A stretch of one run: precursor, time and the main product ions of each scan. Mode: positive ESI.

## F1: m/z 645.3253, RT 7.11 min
<mass>105.035 144.076 177.091 177.119 188.119 190.117 212.167 234.032 243.149 259.166 265.156 273.160 289.847 290.948 313.099 322.684 362.123 365.130 383.721 411.153 419.320 645.322</mass>
<h>0.05 0.04 0.09 0.04 0.04 0.04 0.04 0.04 0.07 0.04 0.04 0.04 0.04 0.04 0.04 0.04 0.04 0.05 0.04 0.04 0.04 1.00</h>

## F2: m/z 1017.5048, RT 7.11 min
<mass>177.090 201.112 223.092 273.169 341.232 377.195 399.180 495.249 545.234 569.255 599.282 600.287 641.313 745.333 746.328 799.376 841.399 945.437 1013.541 1014.556 1015.484 1017.502</mass>
<h>0.07 0.06 0.05 0.05 0.04 0.04 0.04 0.04 0.05 0.04 0.05 0.05 0.08 0.04 0.04 0.06 0.06 0.06 0.07 0.05 0.15 1.00</h>

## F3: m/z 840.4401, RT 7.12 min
<mass>101.058 105.033 111.044 123.042 177.089 178.091 183.100 184.081 201.114 255.158 301.163 302.166 377.193 378.203 501.270 502.276 577.304 629.319 705.336 799.401 823.406 840.437</mass>
<h>0.22 0.29 0.14 0.19 0.90 0.15 0.14 0.09 0.13 0.08 0.63 0.14 0.29 0.10 0.34 0.09 0.22 0.09 0.10 0.10 0.09 1.00</h>

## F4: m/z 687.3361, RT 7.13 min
<mass>105.030 175.126 177.089 178.102 193.153 201.110 249.219 251.045 255.155 269.173 337.103 343.206 345.127 365.135 378.202 382.865 407.203 545.367 565.296 655.402 685.325 687.333</mass>
<h>0.03 0.02 0.05 0.03 0.02 0.04 0.02 0.03 0.02 0.03 0.07 0.03 0.03 0.03 0.02 0.02 0.02 0.02 0.03 0.02 0.05 1.00</h>

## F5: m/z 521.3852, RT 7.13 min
<mass>102.066 131.069 133.084 140.818 177.087 177.113 227.129 265.168 355.279 374.266 411.725 414.763 426.274 512.870 513.370 513.869 514.382 515.350 515.847 518.236 519.296 521.384</mass>
<h>0.11 0.08 0.10 0.07 0.25 0.10 0.07 0.10 0.08 0.07 0.07 0.18 0.08 0.64 0.31 0.13 0.08 0.23 0.16 0.10 0.12 1.00</h>

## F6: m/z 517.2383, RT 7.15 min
<mass>105.033 111.044 129.054 177.090 178.092 201.111 202.115 228.136 255.160 257.068 273.167 275.078 329.126 361.096 377.195 379.106 385.114 439.161 445.760 457.174 458.177 517.238</mass>
<h>0.11 0.08 0.08 0.20 0.05 0.11 0.02 0.02 0.02 0.06 0.04 0.07 0.05 0.03 0.04 0.04 0.03 0.04 0.02 0.16 0.04 1.00</h>

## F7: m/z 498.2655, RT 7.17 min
<mass>101.059 105.032 111.043 129.053 177.090 178.093 183.100 201.110 202.114 228.134 255.159 273.167 274.168 328.187 328.688 329.689 377.194 401.216 402.220 428.241 473.273 474.276</mass>
<h>0.04 0.18 0.11 0.08 1.00 0.15 0.05 0.46 0.05 0.17 0.05 0.17 0.03 0.16 0.07 0.02 0.09 0.23 0.04 0.03 0.14 0.04</h>

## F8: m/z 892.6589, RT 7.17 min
<mass>113.059 121.097 124.082 133.085 177.112 193.133 195.147 205.147 209.796 265.166 285.270 286.284 329.310 457.182 618.286 875.626 876.624 877.655 889.456 889.559 890.453 892.656</mass>
<h>0.01 0.01 0.01 0.03 0.01 0.01 0.01 0.01 0.01 0.01 0.01 0.01 0.01 0.01 0.01 0.05 0.02 0.02 0.06 0.01 0.05 1.00</h>

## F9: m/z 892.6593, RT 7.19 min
<mass>105.032 133.085 177.091 178.175 277.213 287.681 345.974 377.739 438.177 448.188 485.318 515.261 617.286 671.345 724.556 767.985 875.624 889.452 889.536 890.458 890.581 892.653</mass>
<h>0.05 0.05 0.08 0.04 0.03 0.04 0.03 0.04 0.05 0.03 0.04 0.04 0.03 0.05 0.04 0.04 0.10 0.26 0.05 0.19 0.05 1.00</h>

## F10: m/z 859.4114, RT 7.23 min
<mass>103.061 105.033 165.087 177.091 179.089 193.128 251.049 255.164 283.170 377.192 426.134 461.259 483.216 483.337 599.287 745.330 823.517 855.459 856.457 857.458 857.565 859.415</mass>
<h>0.04 0.07 0.04 0.12 0.04 0.05 0.04 0.04 0.05 0.05 0.04 0.04 0.05 0.07 0.05 0.05 0.04 0.07 0.06 0.05 0.05 1.00</h>

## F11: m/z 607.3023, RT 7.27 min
<mass>105.032 111.043 133.085 135.120 142.111 177.090 179.098 188.083 206.038 225.166 233.077 265.143 325.106 337.116 353.208 365.232 562.301 567.414 569.346 587.329 604.435 607.297</mass>
<h>0.13 0.07 0.05 0.06 0.06 0.09 0.05 0.06 0.06 0.06 0.10 0.05 0.05 0.06 0.06 0.05 0.05 0.05 0.06 0.05 0.08 1.00</h>

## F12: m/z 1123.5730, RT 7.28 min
<mass>101.059 105.032 111.043 129.052 177.090 183.102 201.110 202.115 255.156 377.194 378.199 401.216 577.297 601.320 729.367 777.413 801.421 929.472 930.475 977.510 1105.564 1123.564</mass>
<h>0.18 0.29 0.26 0.21 0.67 0.15 1.00 0.21 0.19 0.67 0.24 0.58 0.41 0.20 0.15 0.19 0.24 0.14 0.15 0.38 0.18 0.19</h>

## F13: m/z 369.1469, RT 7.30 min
<mass>105.033 106.035 123.044 160.989 168.007 177.090 179.003 185.007 197.004 203.019 221.036 239.055 257.071 269.072 272.028 275.080 281.067 307.044 341.078 345.097 361.092 369.145</mass>
<h>0.28 0.02 0.08 0.04 0.02 0.22 0.03 0.04 0.03 0.05 0.03 0.06 0.13 0.03 0.04 0.06 0.03 0.03 0.05 0.03 0.05 1.00</h>

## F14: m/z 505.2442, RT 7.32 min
<mass>101.058 105.032 106.038 111.038 120.080 123.089 173.114 177.091 178.094 183.140 199.165 210.139 267.157 287.142 377.194 378.195 383.180 395.217 502.371 503.332 503.377 505.240</mass>
<h>0.08 0.45 0.10 0.09 0.08 0.08 0.07 0.43 0.09 0.09 0.08 0.07 0.08 0.07 1.00 0.26 0.08 0.08 0.10 0.08 0.10 0.58</h>

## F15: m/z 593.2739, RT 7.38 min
<mass>105.033 123.046 129.056 155.106 172.831 177.088 201.112 219.177 231.107 251.030 328.221 341.263 369.137 379.130 394.198 401.718 402.224 416.240 514.304 529.144 573.397 593.269</mass>
<h>0.05 0.05 0.08 0.05 0.06 0.11 0.05 0.06 0.05 0.05 0.06 0.06 0.05 0.08 0.05 0.06 0.08 0.05 0.06 0.05 0.06 1.00</h>

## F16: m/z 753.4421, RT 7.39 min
<mass>111.044 129.054 163.074 201.110 251.046 252.049 273.165 313.240 314.238 343.154 347.313 364.340 365.135 366.139 367.143 375.203 391.199 441.208 481.274 641.311 681.392 753.439</mass>
<h>0.04 0.02 0.04 0.03 0.09 0.02 0.02 0.04 0.02 0.03 0.06 0.02 0.63 0.12 0.03 0.02 0.02 0.03 0.02 0.04 0.02 1.00</h>

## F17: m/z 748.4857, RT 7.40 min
<mass>101.058 111.043 129.054 163.075 201.112 251.045 255.192 273.167 313.235 314.240 343.151 369.293 370.298 401.214 473.272 513.342 601.320 713.446 714.448 731.455 732.460 748.482</mass>
<h>0.27 0.69 0.53 0.59 0.96 0.73 0.21 0.62 1.00 0.21 0.23 0.48 0.23 0.94 0.25 0.43 0.38 0.37 0.29 0.57 0.26 0.72</h>

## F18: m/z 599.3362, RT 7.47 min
<mass>105.032 106.035 111.044 123.044 137.035 177.090 178.094 201.109 247.071 265.083 309.281 337.139 377.195 378.197 379.199 405.237 477.297 596.383 597.385</mass>
<h>0.14 0.03 0.02 0.03 0.03 0.31 0.03 0.03 0.03 0.08 0.02 0.02 1.00 0.18 0.04 0.02 0.05 0.07 0.02</h>

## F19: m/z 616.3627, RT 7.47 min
<mass>105.032 106.036 111.042 123.043 137.036 177.089 178.094 183.099 201.114 265.082 377.194 378.198 379.201 405.241 459.176 477.293 599.335 600.336</mass>
<h>0.19 0.03 0.03 0.05 0.03 0.38 0.08 0.02 0.03 0.08 1.00 0.24 0.04 0.05 0.06 0.05 0.13 0.06</h>

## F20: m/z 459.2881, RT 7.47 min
<mass>127.035 145.122 146.122 175.014 199.022 217.031 251.042 259.233 261.228 263.067 273.097 275.036 305.242 307.258 319.130 320.131 321.143 329.152 415.193 457.301 457.345 459.286</mass>
<h>0.05 0.38 0.04 0.12 0.14 0.06 0.05 0.03 0.03 0.08 0.06 0.03 0.04 0.06 1.00 0.13 0.03 0.03 0.06 0.07 0.04 0.21</h>

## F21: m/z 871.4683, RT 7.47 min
<mass>185.114 196.995 247.070 251.045 341.111 342.114 391.201 481.268 482.272 483.279</mass>
<h>0.11 0.04 0.02 0.03 0.41 0.08 0.02 1.00 0.28 0.06</h>

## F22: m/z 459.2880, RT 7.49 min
<mass>109.028 145.121 146.124 149.020 153.018 157.009 175.015 199.020 201.027 217.033 245.057 263.070 307.975 319.129 320.133 321.136 330.163 371.205 415.192 416.192 457.305 459.284</mass>
<h>0.03 0.36 0.06 0.02 0.02 0.03 0.21 0.05 0.02 0.03 0.06 0.07 0.03 1.00 0.22 0.02 0.02 0.02 0.03 0.05 0.05 0.14</h>

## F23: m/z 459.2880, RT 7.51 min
<mass>101.095 145.121 146.125 149.021 175.014 201.031 245.056 263.065 319.129 320.132 415.193 457.301 459.284</mass>
<h>0.02 0.38 0.05 0.03 0.16 0.03 0.02 0.06 1.00 0.14 0.03 0.03 0.26</h>

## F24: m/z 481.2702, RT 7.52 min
<mass>137.038 176.021 185.112 195.122 234.117 236.120 251.051 254.138 281.053 306.017 307.013 320.127 321.134 341.112 342.126 391.197 460.286 461.291 466.238 466.379 467.385 481.267</mass>
<h>0.01 0.02 0.04 0.01 0.01 0.01 0.04 0.02 0.01 0.01 0.03 0.02 0.02 0.10 0.01 0.02 0.02 0.03 0.01 0.02 0.01 1.00</h>

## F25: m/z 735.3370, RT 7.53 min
<mass>119.046 120.088 153.029 163.075 177.087 178.091 191.102 251.048 274.997 300.191 304.185 320.267 347.248 347.318 377.196 378.200 392.209 536.814 574.468 575.464 733.509 735.333</mass>
<h>0.18 0.12 0.11 0.44 0.31 0.17 0.15 0.15 0.13 0.11 0.11 0.13 0.12 0.17 0.13 0.12 0.13 0.14 0.21 0.14 0.24 1.00</h>

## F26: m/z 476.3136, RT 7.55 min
<mass>145.121 146.123 175.013 177.088 183.019 201.031 251.041 263.066 315.168 319.129 320.131 321.133 340.186 403.222 459.284 460.288 461.291</mass>
<h>0.32 0.04 0.09 0.04 0.02 0.04 0.03 0.09 0.02 0.66 0.08 0.04 0.02 0.03 1.00 0.28 0.03</h>

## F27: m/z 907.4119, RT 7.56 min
<mass>105.033 111.044 163.074 164.077 177.088 178.092 183.100 251.047 341.102 345.130 363.183 364.185 377.193 481.271 515.364 545.232 585.261 785.366 786.372 903.456 904.461 907.407</mass>
<h>0.19 0.04 0.24 0.08 0.12 0.06 0.03 0.09 0.04 0.03 0.03 0.04 0.05 0.03 0.04 0.09 0.05 0.12 0.08 0.04 0.06 1.00</h>

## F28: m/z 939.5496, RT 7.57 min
<mass>185.114 196.994 217.186 291.206 309.275 341.110 342.113 418.290 459.284 460.286 461.289 481.267 482.269 483.269 547.254 548.261 577.307 676.390 681.317 937.583 937.673 939.559</mass>
<h>0.04 0.03 0.03 0.02 0.04 0.39 0.06 0.03 0.08 0.11 0.04 1.00 0.36 0.05 0.05 0.02 0.02 0.02 0.03 0.03 0.02 0.02</h>

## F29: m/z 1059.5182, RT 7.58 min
<mass>105.032 111.042 115.074 177.090 178.095 184.101 255.158 423.197 483.216 537.268 546.241 684.317 737.368 745.338 746.329 937.468 945.443 1000.491 1055.557 1056.570 1057.563 1059.512</mass>
<h>0.05 0.06 0.08 0.06 0.04 0.05 0.06 0.05 0.08 0.07 0.04 0.04 0.05 0.06 0.06 0.06 0.04 0.04 0.14 0.13 0.04 1.00</h>

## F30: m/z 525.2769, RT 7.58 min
<mass>107.048 115.051 135.080 136.082 145.121 177.090 187.037 197.040 199.169 227.082 243.100 251.046 291.077 292.079 385.119 386.122 387.123 387.210 403.124 467.343 507.363 523.222</mass>
<h>0.16 0.06 0.34 0.04 0.07 0.04 0.05 0.05 0.04 0.03 0.05 0.04 0.21 0.03 1.00 0.26 0.05 0.07 0.03 0.03 0.03 0.07</h>

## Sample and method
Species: Homo sapiens
MS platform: maXis
Preparation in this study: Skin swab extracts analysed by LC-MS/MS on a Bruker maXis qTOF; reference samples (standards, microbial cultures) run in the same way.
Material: skin swab
Title: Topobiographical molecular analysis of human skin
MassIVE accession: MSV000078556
